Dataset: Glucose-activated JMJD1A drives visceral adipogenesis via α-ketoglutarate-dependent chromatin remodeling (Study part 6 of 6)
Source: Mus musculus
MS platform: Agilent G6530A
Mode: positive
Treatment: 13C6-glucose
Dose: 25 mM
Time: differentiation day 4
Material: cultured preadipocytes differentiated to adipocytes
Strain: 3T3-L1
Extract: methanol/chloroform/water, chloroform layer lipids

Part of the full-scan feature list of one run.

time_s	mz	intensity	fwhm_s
477	298.309	7.7e2	4
477	105.066	6.7e2	7
477	111.117	5.4e2	15
477	269.216	4.2e2	12
477	248.164	4.1e2	42
477	113.131	4.0e2	27
477	748.539	3.8e2	7
478	252.187	7.4e2	21
478	109.100	3.6e2	17
478	749.548	3.4e2	6
478	448.284	3.4e2	14
478	114.092	3.0e2	7
478	282.275	3.0e2	7
479	311.257	9.4e2	7
479	187.128	7.8e2	123
479	369.348	6.4e2	8
479	387.345	3.7e2	7
479	376.338	3.5e2	5
479	117.095	3.1e2	13
479	341.306	4.4e2	7
480	389.265	3.8e2	6
481	174.127	6.2e2	31
481	366.371	5.2e2	70
481	536.404	2.7e2	8
482	595.467	5.2e2	5
482	207.159	4.0e2	13
482	133.085	2.7e2	5
483	383.319	4.5e2	3
483	538.421	4.6e2	7
483	237.182	4.4e2	61
483	107.070	3.1e2	19
484	494.356	7.0e2	7
484	431.386	5.2e2	4
484	774.563	4.6e2	5
484	165.087	3.9e2	3
484	188.131	3.6e2	11
484	300.256	2.9e2	9
485	255.231	3.8e2	15
485	521.455	4.9e2	10
485	142.121	4.0e2	40
